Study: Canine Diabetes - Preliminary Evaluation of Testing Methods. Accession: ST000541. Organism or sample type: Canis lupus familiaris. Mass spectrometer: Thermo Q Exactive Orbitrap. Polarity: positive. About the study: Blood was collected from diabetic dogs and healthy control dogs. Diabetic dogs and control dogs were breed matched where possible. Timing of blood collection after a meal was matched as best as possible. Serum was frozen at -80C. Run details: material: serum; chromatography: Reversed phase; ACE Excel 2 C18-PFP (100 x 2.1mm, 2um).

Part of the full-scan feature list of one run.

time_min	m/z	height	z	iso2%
13.03	258.6227	3.6e5	-	-
13.03	267.6090	3.2e5	2	-
13.03	259.1896	2.5e5	1	-
13.04	482.3231	3.9e5	-	-
13.04	526.2920	2.5e5	1	-
13.04	268.6064	1.7e5	2	-
13.04	266.6092	1.6e5	2	-
13.04	270.6226	3.3e5	2	-
13.04	279.6091	3.3e5	2	-
13.04	70.0124	2.1e5	-	-
13.04	111.0510	1.9e5	-	-
13.05	89.0081	5.0e5	-	-
13.05	396.3309	3.9e5	1	-
13.05	197.1895	2.0e5	1	-
13.05	401.2865	1.7e5	1	-
13.06	91.0084	2.4e5	-	-
13.06	110.9889	1.9e5	-	-
13.07	89.0081	5.1e5	-	-
13.07	92.5031	2.0e5	-	-
13.08	209.1531	8.4e5	1	-
13.08	70.0124	2.2e5	-	-
13.09	111.0517	1.7e5	-	-
13.10	566.3203	1.0e6	1	-
13.10	568.3380	6.6e5	1	8
13.10	352.3056	4.5e5	1	-
13.10	335.2779	2.1e5	1	-
13.11	292.1477	6.0e5	2	-
13.11	301.6303	7.3e5	2	-
13.11	299.1339	3.1e5	-	-
13.11	551.3122	1.9e5	2	-
13.12	289.6302	1.3e6	2	-
13.12	299.6325	8.0e5	2	-
13.12	84.0637	7.9e5	-	-
13.12	287.1340	5.5e5	-	-
13.12	548.2989	2.5e5	1	17
13.12	290.6295	2.4e5	2	-
13.12	539.3115	1.8e5	2	-
13.12	108.5176	1.6e5	-	-
13.12	104.1068	7.8e5	-	-
13.12	120.0253	4.1e5	-	-
13.12	560.2980	2.2e5	2	-
13.12	121.0231	1.7e5	-	-
13.13	239.1271	7.4e5	1	-
13.14	295.1896	3.3e5	1	-
13.14	197.1532	1.9e5	1	-
13.14	308.2786	4.2e5	1	-
13.14	291.2521	2.5e5	1	-
13.15	263.1998	9.3e5	1	-
13.16	92.5031	2.1e5	-	-
13.16	111.0507	2.0e5	-	-
13.17	140.0679	1.1e6	1	-
13.17	228.2680	5.5e5	-	-
13.17	91.0084	2.6e5	-	-
13.17	70.0124	2.0e5	-	-
13.17	357.2600	2.1e5	1	-
13.17	99.0138	1.7e5	-	-
13.18	111.5187	5.7e5	-	-
13.18	279.2312	4.1e5	1	-
13.18	167.9982	1.9e5	-	-
13.18	297.2416	6.3e5	1	-
13.19	109.0225	8.5e5	-	-
13.19	89.0081	5.8e5	-	-
13.19	440.3575	1.7e5	1	-
13.19	110.9896	2.3e5	-	-
13.19	193.5035	1.7e5	-	-
13.21	199.1688	3.9e5	1	-
13.21	570.3544	3.5e5	1	9
13.22	313.2342	3.0e5	-	-
13.22	269.2082	1.6e5	-	-
13.22	82.0221	1.8e5	-	-
13.23	89.0081	5.4e5	-	-
13.23	111.0504	2.0e5	-	-
13.23	119.0134	1.8e5	-	-
13.23	91.0082	2.3e5	-	-
13.24	396.3310	2.3e5	1	-
13.24	84.0637	3.9e5	-	-
13.25	92.5032	2.2e5	-	-
13.25	454.2918	1.9e5	1	-
13.25	528.3075	3.8e5	1	10
13.26	84.0637	3.8e5	-	-
13.26	508.3388	1.7e5	1	-
13.27	273.2415	3.9e5	1	-
13.27	255.2311	1.3e6	1	-
13.27	89.0081	5.7e5	-	-
13.28	116.5240	3.1e5	-	-
13.28	92.5031	2.3e5	-	-
13.29	91.0084	2.7e5	-	-
13.30	302.3044	7.6e5	1	-
13.30	352.3066	2.2e5	1	-
13.31	111.0501	2.0e5	-	-
13.31	70.9910	1.5e5	-	-
13.32	546.3542	3.1e5	1	-
13.33	70.0124	1.7e5	-	-
13.33	313.6401	2.6e5	2	-
13.33	304.6539	2.4e5	2	-
13.34	195.9930	6.2e5	-	-
13.34	313.2345	2.2e5	-	-
13.35	308.2786	2.6e5	1	-
13.35	110.9908	1.8e5	-	-
13.35	291.2521	1.5e5	1	-
13.35	267.1711	2.9e5	-	-
13.36	296.1458	2.5e5	2	-
13.36	89.0081	5.9e5	-	-
13.36	288.1594	3.7e5	2	-
13.36	317.6590	1.8e5	2	-
13.37	298.1436	2.2e5	2	-
13.37	297.1458	6.0e5	2	-
13.37	518.3206	4.1e5	1	-
13.37	498.3447	3.0e5	-	-
13.38	370.2941	5.1e5	1	-
13.38	258.2785	1.8e5	1	-
13.38	110.5219	1.1e6	-	-
13.38	84.0637	4.9e5	-	-
13.39	167.0700	8.9e5	1	-
13.39	110.9903	2.0e5	-	-
13.39	200.2004	1.6e5	-	-
13.40	295.2259	1.9e5	1	-
13.41	223.9877	4.2e5	-	-
13.41	111.0507	2.3e5	-	-
13.41	91.0084	2.5e5	-	-
13.41	74.0600	3.5e5	-	-
13.42	89.0081	6.2e5	-	-
13.43	70.9910	1.6e5	-	-
13.44	124.0867	1.2e6	-	-
13.44	396.3309	1.7e5	1	-
13.44	89.0081	5.8e5	-	-
13.45	110.9895	2.3e5	-	-
13.46	292.6540	2.2e5	2	-
13.46	301.6404	3.3e5	2	-
13.46	480.3075	2.6e5	1	-
13.46	84.0637	4.0e5	-	-
13.47	97.5144	2.0e5	-	-
13.47	92.5032	2.4e5	-	-
13.47	111.0508	2.3e5	-	-
13.48	91.0084	3.0e5	-	-
13.49	89.0081	6.2e5	-	-
13.50	214.2523	8.5e5	1	-
13.50	352.3054	8.3e5	1	4
13.50	110.9889	2.3e5	-	-
13.50	357.2601	5.0e5	1	-
13.50	335.2781	4.3e5	1	-
13.51	91.0083	2.7e5	-	-
13.52	125.5294	1.9e5	-	-
13.53	89.5066	1.1e6	-	-
13.53	279.1583	5.9e5	1	-
13.53	149.0230	3.8e5	1	-
13.53	167.0335	3.3e5	-	-
13.54	281.2468	2.4e5	1	-
13.54	308.2786	1.0e6	1	-
13.54	298.1434	7.8e5	2	-
13.54	104.1068	7.7e5	1	-
13.54	297.6474	6.5e5	-	-
13.54	307.1489	2.8e5	-	-
13.54	515.3116	2.7e5	2	-
13.54	316.6592	2.1e5	2	-
13.55	291.2521	6.9e5	1	-
13.55	91.0082	2.3e5	-	-
13.55	121.0231	1.9e5	-	-
13.55	306.1510	6.8e5	2	-
13.55	524.2986	6.2e5	2	-
13.55	267.6458	6.1e5	-	-
13.55	313.2340	6.0e5	-	-
13.55	295.6473	5.2e5	-	-
13.55	523.2994	2.3e5	2	-
13.55	319.6563	1.6e5	2	-
13.55	84.0637	7.8e5	-	-
13.55	111.5405	2.2e5	-	-
13.56	120.0253	4.1e5	-	-
13.56	318.6568	7.4e5	2	-
13.56	268.1474	1.8e5	2	-
13.56	89.5065	9.8e5	-	-
13.57	570.3539	2.5e5	1	-
13.57	544.3357	2.0e5	1	-
13.58	97.0760	2.7e5	-	-
13.58	89.5066	1.1e6	-	-
13.58	289.6406	2.5e5	2	-
13.58	199.1688	6.1e5	1	-
13.58	89.0081	4.9e5	-	-
13.59	279.2310	4.2e5	1	-
13.59	280.6542	2.2e5	2	-
13.59	530.3226	1.6e5	1	-
13.60	444.3075	3.5e5	1	-
13.60	91.0084	2.6e5	-	-
13.62	89.0081	6.0e5	-	-
13.62	289.1299	2.1e5	-	-
13.63	89.5066	1.3e6	-	-
13.63	247.2260	3.1e5	1	-
13.63	91.0084	2.7e5	-	-
13.63	92.5031	2.3e5	-	-
13.63	269.2080	3.2e5	1	-
13.64	70.9910	1.5e5	-	-
13.64	89.0081	5.5e5	-	-
13.65	89.0081	6.0e5	-	-
13.66	94.0451	4.6e5	-	-
13.68	111.0522	2.1e5	-	-
13.68	89.5066	1.2e6	-	-
13.68	170.0961	3.3e5	-	-
13.68	108.0228	1.8e5	-	-
13.69	140.0679	7.7e5	-	-
13.69	572.3697	2.9e5	1	-
